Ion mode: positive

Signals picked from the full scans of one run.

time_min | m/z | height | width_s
16.19 | 319.293 | 7.4e1 | 2
16.19 | 572.507 | 4.7e1 | 8
16.19 | 146.976 | 4.6e1 | 17
16.19 | 673.620 | 3.7e1 | 5
16.19 | 705.693 | 3.6e1 | 8
16.19 | 748.744 | 1.9e1 | 5
16.19 | 250.168 | 1.7e1 | 5
16.20 | 637.622 | 5.1e1 | 3
16.20 | 661.613 | 4.6e1 | 4
16.20 | 103.956 | 3.1e1 | 7
16.20 | 407.318 | 3.1e1 | 6
16.20 | 714.683 | 2.7e1 | 3
16.20 | 758.714 | 1.9e1 | 5
16.21 | 621.599 | 7.2e1 | 16
16.21 | 565.539 | 6.3e1 | 15
16.21 | 696.641 | 4.4e1 | 3
16.21 | 671.607 | 3.7e1 | 10
16.21 | 143.956 | 3.5e1 | 15
16.21 | 136.020 | 1.8e1 | 7
16.21 | 142.989 | 1.7e1 | 6
16.21 | 530.828 | 1.6e1 | 5
16.21 | 681.588 | 1.4e1 | 5
16.22 | 688.655 | 6.0e1 | 21
16.22 | 611.608 | 4.6e1 | 6
16.22 | 487.359 | 2.7e1 | 5
16.22 | 533.460 | 2.5e1 | 6
16.22 | 681.711 | 2.0e1 | 5
16.22 | 502.432 | 1.8e1 | 6
16.23 | 607.581 | 7.2e1 | 26
16.23 | 614.541 | 6.2e1 | 17
16.23 | 569.569 | 5.5e1 | 5
16.23 | 698.651 | 4.6e1 | 11
16.23 | 702.655 | 4.4e1 | 5
16.23 | 665.645 | 4.2e1 | 7
16.23 | 643.570 | 4.1e1 | 6
16.23 | 518.458 | 3.5e1 | 12
16.23 | 530.470 | 2.7e1 | 4
16.23 | 469.906 | 2.4e1 | 4
16.23 | 486.485 | 2.3e1 | 5
16.23 | 744.697 | 2.3e1 | 4
16.23 | 149.929 | 1.3e1 | 7
16.24 | 674.635 | 6.7e1 | 11
16.24 | 498.494 | 4.4e1 | 6
16.24 | 718.688 | 4.3e1 | 4
16.24 | 541.532 | 3.7e1 | 6
16.24 | 513.509 | 3.7e1 | 10
16.24 | 480.431 | 3.6e1 | 5
16.24 | 521.469 | 3.4e1 | 10
16.24 | 591.550 | 6.1e1 | 23
16.24 | 623.608 | 5.9e1 | 8
16.24 | 527.518 | 3.8e1 | 6
16.24 | 598.514 | 3.2e1 | 7
16.24 | 626.528 | 2.9e1 | 3
16.24 | 655.561 | 2.2e1 | 4
16.24 | 397.279 | 1.4e1 | 4
16.25 | 158.962 | 6.2e1 | 12
16.25 | 589.536 | 5.4e1 | 5
16.25 | 702.679 | 4.6e1 | 5
16.25 | 625.617 | 4.6e1 | 8
16.25 | 535.479 | 4.1e1 | 4
16.25 | 492.442 | 3.4e1 | 23
16.25 | 701.645 | 3.4e1 | 10
16.25 | 597.607 | 3.2e1 | 4
16.25 | 710.653 | 2.9e1 | 8
16.25 | 383.291 | 2.6e1 | 5
16.26 | 583.572 | 5.4e1 | 9
16.26 | 549.502 | 4.9e1 | 26
16.26 | 563.512 | 4.7e1 | 6
16.26 | 555.553 | 4.6e1 | 3
16.26 | 572.495 | 4.5e1 | 6
16.26 | 627.541 | 2.7e1 | 7
16.26 | 519.464 | 2.7e1 | 5
16.26 | 393.294 | 1.7e1 | 5
16.26 | 326.869 | 1.5e1 | 4
16.26 | 385.281 | 1.4e1 | 3
16.27 | 430.902 | 5.9e1 | 9
16.27 | 496.471 | 5.6e1 | 22
16.27 | 586.516 | 5.1e1 | 9
16.27 | 561.497 | 4.3e1 | 6
16.27 | 558.504 | 3.7e1 | 4
16.27 | 728.684 | 3.4e1 | 6
16.27 | 639.645 | 3.3e1 | 3
16.27 | 480.448 | 2.5e1 | 6
16.27 | 283.221 | 1.8e1 | 5
16.27 | 115.087 | 1.6e1 | 7
16.27 | 784.735 | 1.5e1 | 7
16.28 | 593.567 | 7.6e1 | 28
16.28 | 633.136 | 4.5e1 | 2
16.28 | 547.478 | 3.4e1 | 3
16.28 | 503.413 | 1.8e1 | 5
16.28 | 516.441 | 1.8e1 | 5
16.28 | 454.417 | 1.6e1 | 4
16.28 | 469.442 | 1.4e1 | 10
16.29 | 595.581 | 7.3e1 | 14
16.29 | 619.577 | 6.8e1 | 11
16.29 | 506.457 | 5.2e1 | 10
16.29 | 714.673 | 3.4e1 | 4
16.29 | 102.086 | 2.3e1 | 6
16.29 | 769.685 | 1.4e1 | 5
16.30 | 567.558 | 6.8e1 | 9
16.30 | 526.513 | 6.8e1 | 4
16.30 | 514.513 | 3.7e1 | 4
16.30 | 507.445 | 2.7e1 | 3
16.30 | 499.487 | 2.4e1 | 6
16.30 | 566.869 | 2.3e1 | 4
16.30 | 464.416 | 1.8e1 | 7
16.30 | 476.408 | 1.4e1 | 8
16.30 | 112.512 | 1.3e1 | 5
16.30 | 658.611 | 6.0e1 | 3
16.30 | 556.560 | 4.7e1 | 14
16.30 | 443.324 | 3.2e1 | 6
16.30 | 519.442 | 2.5e1 | 6
16.30 | 186.976 | 1.8e1 | 5
16.30 | 458.462 | 1.5e1 | 5
16.31 | 661.620 | 5.3e1 | 5
16.31 | 629.566 | 4.0e1 | 5
16.31 | 511.491 | 3.4e1 | 19
16.31 | 689.643 | 3.0e1 | 9
16.31 | 478.420 | 2.8e1 | 2
16.31 | 401.928 | 1.6e1 | 7
16.31 | 223.988 | 1.3e1 | 7
16.32 | 676.652 | 7.6e1 | 14
16.32 | 600.544 | 6.7e1 | 9
16.32 | 612.531 | 3.6e1 | 4
16.32 | 720.728 | 3.4e1 | 8
16.32 | 449.356 | 2.0e1 | 6
16.33 | 567.547 | 6.5e1 | 18
16.33 | 652.648 | 6.4e1 | 8
16.33 | 665.655 | 6.3e1 | 5
16.33 | 569.561 | 4.8e1 | 5
16.33 | 535.493 | 3.4e1 | 5
16.33 | 103.953 | 3.3e1 | 8
16.33 | 495.454 | 2.7e1 | 6
16.34 | 687.624 | 3.8e1 | 7
16.34 | 139.985 | 3.7e1 | 16
16.34 | 129.984 | 3.1e1 | 15
16.34 | 485.344 | 2.6e1 | 6
16.34 | 639.524 | 2.0e1 | 5
16.34 | 747.704 | 1.7e1 | 6
16.34 | 761.738 | 1.6e1 | 3
16.35 | 637.629 | 5.7e1 | 4
16.35 | 544.472 | 3.3e1 | 10
16.35 | 726.674 | 2.6e1 | 10
16.35 | 469.906 | 2.5e1 | 5
16.35 | 136.019 | 2.0e1 | 4
16.35 | 925.637 | 1.7e1 | 4
16.35 | 472.477 | 1.7e1 | 3
16.35 | 515.516 | 1.7e1 | 6
16.35 | 567.555 | 5.8e1 | 6
16.35 | 649.619 | 5.6e1 | 12
16.35 | 656.591 | 5.2e1 | 7
16.35 | 659.610 | 4.6e1 | 18
16.35 | 484.467 | 4.1e1 | 12
16.35 | 528.528 | 3.9e1 | 11
16.35 | 468.443 | 2.6e1 | 7
16.36 | 560.498 | 6.2e1 | 4
16.36 | 520.479 | 5.2e1 | 8
16.36 | 615.542 | 4.9e1 | 11
16.36 | 575.514 | 4.8e1 | 10
16.36 | 570.578 | 3.7e1 | 5
16.36 | 115.087 | 2.5e1 | 5
16.37 | 664.651 | 7.4e1 | 8
16.37 | 526.522 | 6.9e1 | 11
16.37 | 633.599 | 5.3e1 | 6
16.37 | 583.580 | 5.1e1 | 9
16.37 | 441.331 | 4.7e1 | 8
16.37 | 558.491 | 4.4e1 | 9
16.37 | 136.022 | 1.9e1 | 6
16.38 | 595.574 | 7.7e1 | 4
16.38 | 617.561 | 7.4e1 | 18
16.38 | 551.519 | 5.7e1 | 14
16.38 | 684.619 | 5.0e1 | 11
16.38 | 547.478 | 4.5e1 | 4
16.38 | 698.631 | 3.8e1 | 9
16.38 | 338.335 | 3.7e1 | 6
16.38 | 509.466 | 3.5e1 | 5
16.38 | 407.318 | 2.4e1 | 5
16.38 | 140.992 | 2.3e1 | 7
16.38 | 326.879 | 2.0e1 | 7
16.38 | 613.621 | 1.9e1 | 3
16.39 | 534.487 | 6.4e1 | 4
16.39 | 628.564 | 5.9e1 | 4
16.39 | 631.574 | 5.7e1 | 18
16.39 | 702.671 | 4.9e1 | 9
16.39 | 480.432 | 4.2e1 | 7
16.39 | 452.302 | 3.2e1 | 4
16.39 | 566.877 | 2.9e1 | 10
16.39 | 881.597 | 2.4e1 | 3
16.39 | 516.449 | 2.4e1 | 7
16.39 | 742.692 | 2.3e1 | 6
16.39 | 452.792 | 1.8e1 | 4
16.39 | 384.342 | 1.7e1 | 6
16.39 | 466.419 | 1.7e1 | 4
16.40 | 660.627 | 7.5e1 | 8
16.40 | 579.547 | 7.1e1 | 19
16.40 | 714.683 | 3.4e1 | 9
16.40 | 480.441 | 3.4e1 | 5
16.40 | 443.318 | 2.8e1 | 6
16.40 | 724.637 | 2.0e1 | 5
16.40 | 516.438 | 1.8e1 | 4
16.41 | 674.633 | 6.8e1 | 12
16.41 | 672.620 | 6.2e1 | 17
16.41 | 362.917 | 4.0e1 | 5
16.41 | 495.447 | 1.7e1 | 6
16.41 | 574.518 | 7.4e1 | 23
16.41 | 560.508 | 5.5e1 | 11
16.41 | 537.506 | 4.7e1 | 7
16.41 | 362.924 | 4.3e1 | 8
16.41 | 570.569 | 3.7e1 | 3
16.41 | 525.506 | 3.7e1 | 7
16.41 | 734.745 | 2.8e1 | 4
16.41 | 585.493 | 2.6e1 | 6
16.41 | 749.705 | 1.6e1 | 4
16.42 | 658.610 | 7.6e1 | 7
16.42 | 644.594 | 7.3e1 | 7
16.42 | 546.478 | 4.8e1 | 6
16.42 | 657.573 | 4.6e1 | 3
16.42 | 698.647 | 4.4e1 | 5
16.42 | 532.470 | 4.4e1 | 5
16.42 | 686.639 | 4.4e1 | 5
16.42 | 700.656 | 4.2e1 | 13
16.42 | 719.701 | 2.9e1 | 3
16.42 | 401.918 | 2.3e1 | 3
16.42 | 430.281 | 2.1e1 | 4
16.42 | 157.083 | 1.3e1 | 4
16.43 | 593.566 | 7.1e1 | 10
16.43 | 595.581 | 6.9e1 | 7
16.43 | 647.602 | 5.4e1 | 13
16.43 | 561.498 | 4.1e1 | 8
16.43 | 584.590 | 3.7e1 | 5
16.43 | 542.547 | 3.7e1 | 6
16.43 | 643.273 | 2.9e1 | 3
16.43 | 102.088 | 2.4e1 | 8
16.44 | 513.507 | 3.2e1 | 4
16.44 | 544.481 | 2.8e1 | 8
16.44 | 710.645 | 2.7e1 | 4
16.44 | 136.018 | 2.1e1 | 8
16.45 | 548.508 | 7.5e1 | 4
16.45 | 605.556 | 7.2e1 | 7
16.45 | 676.648 | 7.1e1 | 12
16.45 | 718.684 | 4.1e1 | 5
16.45 | 470.454 | 2.9e1 | 10
16.45 | 685.437 | 2.3e1 | 4
16.45 | 713.654 | 1.6e1 | 4
16.45 | 721.730 | 1.6e1 | 4
16.45 | 763.501 | 1.3e1 | 4
16.46 | 605.564 | 6.6e1 | 22
16.46 | 623.606 | 5.3e1 | 6
16.46 | 498.491 | 4.2e1 | 6
16.46 | 679.659 | 3.9e1 | 5
16.46 | 714.661 | 3.8e1 | 8
16.46 | 720.692 | 3.6e1 | 3
16.46 | 598.608 | 3.6e1 | 6
16.46 | 634.858 | 2.4e1 | 6
16.46 | 786.770 | 1.8e1 | 5
16.46 | 668.605 | 4.2e1 | 6
16.46 | 696.643 | 4.0e1 | 5
16.46 | 716.692 | 3.8e1 | 5
16.46 | 385.283 | 2.4e1 | 4
16.46 | 383.285 | 2.3e1 | 5
16.46 | 486.487 | 2.1e1 | 6
16.47 | 546.487 | 5.0e1 | 8
16.47 | 563.525 | 4.1e1 | 6
16.47 | 572.506 | 4.1e1 | 3
16.47 | 511.492 | 3.1e1 | 3
16.47 | 509.477 | 2.8e1 | 8
16.47 | 514.527 | 2.5e1 | 3
16.47 | 530.459 | 2.5e1 | 5
16.48 | 542.553 | 4.8e1 | 5
16.48 | 670.611 | 4.3e1 | 5
16.48 | 484.475 | 3.1e1 | 8
16.48 | 478.414 | 2.6e1 | 5
16.48 | 725.640 | 2.4e1 | 5
16.49 | 638.635 | 7.2e1 | 7
16.49 | 603.547 | 6.5e1 | 13
16.49 | 642.569 | 5.3e1 | 9
16.49 | 413.265 | 4.9e1 | 10
16.49 | 702.659 | 4.8e1 | 3
16.49 | 749.522 | 4.2e1 | 5
16.49 | 528.541 | 3.4e1 | 4
16.49 | 326.865 | 1.8e1 | 6
16.49 | 304.968 | 1.5e1 | 3
16.49 | 452.404 | 1.5e1 | 3
16.50 | 549.504 | 4.8e1 | 5
16.50 | 661.626 | 4.1e1 | 5
16.50 | 722.713 | 3.5e1 | 9
16.50 | 712.652 | 2.9e1 | 5
16.50 | 478.426 | 2.3e1 | 6
16.50 | 738.664 | 2.2e1 | 8
16.50 | 483.465 | 1.4e1 | 4
16.51 | 536.499 | 7.6e1 | 3
16.51 | 631.575 | 6.2e1 | 7
16.51 | 633.597 | 5.5e1 | 3
16.51 | 496.472 | 5.3e1 | 5
16.51 | 146.978 | 5.0e1 | 25
16.51 | 532.481 | 4.4e1 | 6
16.51 | 689.656 | 3.8e1 | 8
16.51 | 427.290 | 2.2e1 | 5
16.51 | 709.711 | 2.1e1 | 3
16.51 | 692.675 | 6.3e1 | 11
16.51 | 362.916 | 5.9e1 | 5
16.51 | 600.530 | 4.9e1 | 7
16.51 | 643.567 | 4.0e1 | 6
16.51 | 708.697 | 3.7e1 | 4
16.51 | 468.436 | 2.6e1 | 4
16.51 | 495.458 | 2.2e1 | 5
16.51 | 170.090 | 1.9e1 | 4
16.51 | 436.382 | 1.5e1 | 3
16.52 | 569.563 | 4.7e1 | 6
16.52 | 718.703 | 4.2e1 | 3
16.52 | 547.481 | 4.2e1 | 12
16.52 | 498.891 | 4.1e1 | 6
16.52 | 716.683 | 3.6e1 | 14
16.52 | 527.514 | 3.0e1 | 3
16.52 | 326.875 | 2.6e1 | 9
16.52 | 466.419 | 2.4e1 | 4
16.52 | 341.261 | 2.4e1 | 4
16.52 | 147.931 | 1.8e1 | 4
16.52 | 440.410 | 1.6e1 | 4
16.53 | 406.318 | 7.4e1 | 14
16.53 | 652.644 | 6.3e1 | 6
16.53 | 617.557 | 5.5e1 | 4
16.53 | 537.496 | 4.6e1 | 4
16.53 | 587.516 | 4.1e1 | 9
16.53 | 541.536 | 3.3e1 | 6
16.53 | 756.704 | 2.8e1 | 4
16.53 | 143.954 | 2.0e1 | 4
16.53 | 575.374 | 1.5e1 | 5
16.53 | 140.993 | 1.2e1 | 5
16.54 | 510.492 | 5.5e1 | 4
16.54 | 551.517 | 4.8e1 | 5
16.54 | 324.315 | 4.8e1 | 4
16.54 | 504.442 | 2.3e1 | 5
16.54 | 751.487 | 1.2e1 | 4
16.55 | 548.502 | 7.6e1 | 10
16.55 | 615.535 | 3.9e1 | 5
16.55 | 338.329 | 3.8e1 | 4
16.55 | 584.593 | 3.7e1 | 4
16.55 | 506.458 | 3.5e1 | 2
16.55 | 566.867 | 2.9e1 | 8
16.55 | 726.680 | 2.8e1 | 6
16.55 | 513.503 | 2.8e1 | 7
16.55 | 681.570 | 2.5e1 | 6
16.55 | 605.895 | 2.3e1 | 5
16.55 | 758.710 | 2.2e1 | 10
16.55 | 186.144 | 2.1e1 | 12
16.55 | 476.408 | 2.0e1 | 3
16.55 | 157.078 | 1.9e1 | 6
16.56 | 656.581 | 7.3e1 | 4
16.56 | 581.561 | 7.2e1 | 11
16.56 | 649.616 | 7.0e1 | 4
16.56 | 539.525 | 5.3e1 | 11
16.56 | 684.620 | 4.3e1 | 6
16.56 | 661.469 | 3.6e1 | 6
16.56 | 687.631 | 2.9e1 | 4
16.56 | 531.440 | 2.7e1 | 6
16.57 | 607.575 | 7.3e1 | 10
16.57 | 670.602 | 4.7e1 | 13
16.57 | 494.448 | 3.7e1 | 4
16.57 | 584.493 | 3.4e1 | 4
16.57 | 502.432 | 1.4e1 | 6
16.57 | 644.588 | 6.8e1 | 8
16.57 | 688.643 | 6.0e1 | 11
16.57 | 520.466 | 5.3e1 | 8
16.57 | 628.559 | 5.2e1 | 7
16.57 | 401.932 | 2.4e1 | 5
16.57 | 449.356 | 2.2e1 | 5
16.57 | 457.320 | 1.9e1 | 5
16.57 | 530.819 | 1.8e1 | 6
16.57 | 625.186 | 1.3e1 | 3
16.58 | 540.524 | 7.1e1 | 4
16.58 | 610.167 | 5.7e1 | 8
16.58 | 498.484 | 4.3e1 | 8
16.58 | 585.495 | 3.4e1 | 6
16.58 | 611.159 | 3.1e1 | 6
16.58 | 170.089 | 2.3e1 | 3
16.58 | 478.431 | 2.1e1 | 4
16.58 | 357.254 | 1.8e1 | 5
16.58 | 301.144 | 1.6e1 | 3
16.59 | 406.324 | 7.5e1 | 12
16.59 | 524.507 | 6.7e1 | 3
16.59 | 654.581 | 4.5e1 | 7
16.59 | 597.589 | 4.3e1 | 5
16.59 | 617.449 | 3.8e1 | 4
16.59 | 714.675 | 3.5e1 | 5
16.59 | 397.307 | 3.3e1 | 4
16.59 | 184.986 | 1.8e1 | 6
16.59 | 752.687 | 1.7e1 | 3
16.60 | 560.501 | 6.1e1 | 8
16.60 | 586.516 | 4.6e1 | 11
16.60 | 535.477 | 4.4e1 | 5
16.60 | 399.303 | 3.5e1 | 9
16.60 | 680.683 | 3.5e1 | 3
16.60 | 729.704 | 1.9e1 | 7
16.61 | 644.598 | 6.0e1 | 4
16.61 | 655.568 | 3.5e1 | 2
16.61 | 129.987 | 3.1e1 | 8
16.61 | 500.501 | 2.4e1 | 9
16.61 | 763.512 | 1.9e1 | 4
16.61 | 427.282 | 1.8e1 | 3
